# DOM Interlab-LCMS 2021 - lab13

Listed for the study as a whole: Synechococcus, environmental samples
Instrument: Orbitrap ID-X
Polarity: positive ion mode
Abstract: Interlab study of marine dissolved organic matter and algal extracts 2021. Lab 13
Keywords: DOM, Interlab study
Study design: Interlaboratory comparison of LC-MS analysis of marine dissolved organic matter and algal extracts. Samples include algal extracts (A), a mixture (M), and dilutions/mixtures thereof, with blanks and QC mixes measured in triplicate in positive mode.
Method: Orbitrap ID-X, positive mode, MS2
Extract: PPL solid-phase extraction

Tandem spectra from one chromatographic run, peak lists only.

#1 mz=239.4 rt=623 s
strong (>30%): 239.4
medium (5-30%): 57.1 57.1 67.1 81.2 85.1 95.2 109.2 119.2 123.2 125.2 161.3 163.3 179.3 197.3 207.3
weak (<5%): 55.1 81.1

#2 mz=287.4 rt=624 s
strong (>30%): 81.2 83.1 149.2 239.4 287.4
medium (5-30%): 95.2 107.2 109.2 137.2 203.3 237.4 237.4 241.4 245.4 255.4 287.6

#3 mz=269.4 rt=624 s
strong (>30%): 167.3 195.3 237.3
medium (5-30%): 107.2 121.2 135.2 139.2 149.2 177.3 181.3 205.3 209.3 269.4
weak (<5%): 73.1 109.2 115.2 269.4

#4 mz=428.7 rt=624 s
strong (>30%): 259.4 301.4 319.5 333.5 347.5 351.5 361.5 379.6 387.6 393.6 411.6
medium (5-30%): 173.5 269.4 273.4 287.4 329.5

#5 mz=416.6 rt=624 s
strong (>30%): 109.2 214.4 270.5 275.4 289.4 307.5 317.5 317.5 321.5 331.5 335.5 349.5 349.5 367.5 375.6 416.6 416.8

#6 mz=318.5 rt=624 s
strong (>30%): 195.3 237.3 269.4 269.4
medium (5-30%): 95.2 121.2 149.2 167.3 187.3 205.4 209.3 223.4 237.4 251.4 270.4 283.5
weak (<5%): 115.2

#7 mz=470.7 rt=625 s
strong (>30%): 173.5 315.5 343.5 357.5 361.5 371.5 375.6 389.5 393.6 403.6 403.6 421.6 421.6 421.6 435.6 435.7 453.7
medium (5-30%): 407.6 453.7 454.7 470.7

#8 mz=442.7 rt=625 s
strong (>30%): 270.5 315.5 333.5 347.5 361.5 375.6 393.5 393.6 401.6 407.6 425.6 442.8
medium (5-30%): 255.4 333.5 343.5 365.5 365.6 442.7

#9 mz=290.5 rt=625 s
strong (>30%): 181.3 191.3 227.4 241.4
medium (5-30%): 109.2 111.2 111.2 135.3 145.2 153.3 163.3 173.3 209.3
weak (<5%): 67.1 83.1 115.2 121.2

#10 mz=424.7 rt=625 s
strong (>30%): 287.4 299.5 317.5 317.5 345.5 349.5 349.5 359.5 377.5 377.6 391.6 409.6 409.6
medium (5-30%): 331.5 359.5 391.6

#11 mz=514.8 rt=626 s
strong (>30%): 149.2 167.2 355.5 387.6 415.6 419.6 433.6 447.6 447.7 465.6 465.7 466.6 466.7 473.7 479.7 514.8
medium (5-30%): 119.2 121.2 179.3 193.3 327.5 369.5 474.7 479.7 479.7 480.7 497.7 514.7 514.7

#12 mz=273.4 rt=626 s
strong (>30%): 111.2 153.3 163.3 181.3 191.3 209.3 227.4
medium (5-30%): 67.1 83.1 109.2 111.2 115.2 121.2 135.3 145.2 173.3 241.4
weak (<5%): 85.1

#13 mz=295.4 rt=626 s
strong (>30%): 295.4
medium (5-30%): 95.2 107.2 119.2 137.2 161.3 217.3 217.4 235.4 245.4 245.4 263.4 263.4 277.5 295.5
weak (<5%): 133.2

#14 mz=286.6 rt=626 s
strong (>30%): 286.6
medium (5-30%): 58.1 118.2
weak (<5%): 57.1 71.2 255.4

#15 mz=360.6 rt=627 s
strong (>30%): 215.4 233.4 247.4 279.4
medium (5-30%): 81.2 85.1 93.2 111.2 115.2 173.3 187.3 197.3 234.4 243.4 261.4 293.5 311.5

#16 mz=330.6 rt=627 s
strong (>30%): 263.4 281.5
medium (5-30%): 133.2 137.2 137.2 161.3 163.2 217.4 227.4 235.4 245.4 264.4 282.5 295.5 313.5 330.6

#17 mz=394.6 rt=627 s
strong (>30%): 345.5 377.6
medium (5-30%): 217.4 257.4 285.4 299.5 317.5 317.5 327.5 331.5 345.5 346.5 359.5 363.5 394.6 394.6

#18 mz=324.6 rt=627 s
strong (>30%): 59.1
medium (5-30%): 115.2 117.2 173.3 307.6
weak (<5%): 187.3 191.3 215.3 229.4 233.3 247.4 265.4 271.4 275.4 293.4 307.5

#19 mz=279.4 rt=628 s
strong (>30%): 219.3 247.4 279.4
medium (5-30%): 95.1 95.2 107.2 109.2 111.2 121.2 135.2 137.2 159.3 173.3 201.3 205.3 219.4 237.4 279.4
weak (<5%): 149.2

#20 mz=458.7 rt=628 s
strong (>30%): 173.5 331.5 359.5 377.5 391.6 409.6 417.6 423.6 441.7
medium (5-30%): 109.2 123.2 257.4 289.4 349.5 359.5 367.5 391.6 423.7 458.7 458.7

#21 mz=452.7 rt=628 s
strong (>30%): 259.4 297.4 315.5 325.5 343.5 357.5 375.6 385.5 385.6 389.6 403.6 403.6 417.6 417.6 421.6 435.6 435.7 452.7

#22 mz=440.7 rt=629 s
strong (>30%): 173.5 271.4 285.4 313.5 331.5 345.5 359.5 363.5 373.5 391.6 405.6 405.6 423.6
medium (5-30%): 243.4 303.5 391.6 423.7 440.7

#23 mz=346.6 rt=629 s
strong (>30%): 237.4 247.4 279.4
medium (5-30%): 95.1 163.3 205.3 219.4 223.4 248.4 265.4 280.4 297.5 311.5
weak (<5%): 111.2 173.5 187.3

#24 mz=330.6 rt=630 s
strong (>30%): 87.1 270.5 330.6
medium (5-30%): 88.2 102.2 263.4 271.6
weak (<5%): 70.1 173.5 217.4 235.4 244.5 245.4 248.4 281.5 288.6

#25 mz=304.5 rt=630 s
strong (>30%): 159.3 177.3 209.4 255.4
medium (5-30%): 81.2 95.2 99.2 125.2 135.3 149.3 175.3 179.3 205.3 223.4 237.4 287.5

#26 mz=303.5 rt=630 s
strong (>30%): 159.3 177.3 209.4 303.6
medium (5-30%): 81.2 95.2 125.2 135.3 149.3 205.3 223.4 243.4 255.4 285.4 303.5 303.5
weak (<5%): 146.8

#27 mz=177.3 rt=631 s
strong (>30%): 149.2 177.3
medium (5-30%): 67.1 79.1 81.2 91.1 93.2 105.2 107.2 117.2 121.1 121.2 133.2 135.3 149.2 159.3 177.3 177.3
weak (<5%): 121.2 177.2

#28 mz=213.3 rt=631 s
strong (>30%): 172.3 213.4
medium (5-30%): 57.1 60.1 85.0 91.1 93.2 95.2 107.2 116.2 130.3 135.3 153.2 173.5 173.5 213.3 213.3

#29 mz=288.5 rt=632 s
strong (>30%): 211.4 239.4
medium (5-30%): 57.1 121.2 135.3 175.3 288.6
weak (<5%): 81.2 93.2 95.2 106.2 119.2 133.2 221.4 240.4 288.6

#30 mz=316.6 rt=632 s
strong (>30%): 316.6
medium (5-30%): 71.2 88.2 106.2 316.6
weak (<5%): 70.1 74.1 85.2 256.5 316.7 316.7

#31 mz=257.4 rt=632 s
strong (>30%): 161.3 207.3
medium (5-30%): 81.2 95.2 105.2 119.2 123.2 133.2 147.3 171.3 179.3 189.3 225.4 239.4 243.4
weak (<5%): 69.1

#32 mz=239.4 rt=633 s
strong (>30%): 57.1 81.2 105.2 119.2 121.2 161.3 189.3 207.3 211.4 239.4
medium (5-30%): 93.2 95.2 123.2 133.2 135.3 175.3

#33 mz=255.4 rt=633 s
strong (>30%): 95.2 107.2 109.2 121.2 177.3 191.4 219.4 237.4
medium (5-30%): 69.1 135.3 137.2 139.2 159.3 161.3 177.3 179.3

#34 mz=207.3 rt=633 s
strong (>30%): 85.0 119.2 161.3 207.3
medium (5-30%): 67.1 79.1 81.2 91.1 93.2 95.2 105.2 123.2 126.1 133.2 144.1 145.2 147.3 167.2 171.3 189.3
weak (<5%): 103.1 121.1

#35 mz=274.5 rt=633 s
strong (>30%): 161.3 207.3 243.4
medium (5-30%): 119.2 123.2 179.3 189.3 197.3 225.4 239.4 257.4 274.5
weak (<5%): 69.1 133.2 147.3 171.3

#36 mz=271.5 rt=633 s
strong (>30%): 211.4 239.4
medium (5-30%): 57.1 69.1 81.2 83.2 93.2 95.2 109.2 119.2 121.2 133.2 135.3 158.2 175.3 221.4 271.4

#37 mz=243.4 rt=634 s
strong (>30%): 161.3 207.3
medium (5-30%): 69.1 81.2 93.2 95.2 97.2 105.2 119.2 123.2 133.2 147.3 179.3 189.3 225.4 243.4
weak (<5%): 69.1

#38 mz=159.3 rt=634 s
strong (>30%): 91.1 105.2 119.2 133.2
medium (5-30%): 55.1 60.4 81.2 85.3 87.9 93.2 94.0 95.2 95.8 115.7 131.2 137.9

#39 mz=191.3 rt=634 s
strong (>30%): 191.3
medium (5-30%): 55.1 81.2 93.2 95.2 106.1 107.2 109.2 121.2 121.2 131.2 133.2 135.3 173.5 173.5 191.3 191.4
weak (<5%): 58.0 69.1 106.1 109.0 150.2 154.0 181.8

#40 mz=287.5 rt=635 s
strong (>30%): 159.3 177.3 209.4 287.5
medium (5-30%): 67.1 81.2 93.2 95.2 111.2 133.2 135.3 139.2 149.3 205.3 223.4 255.4
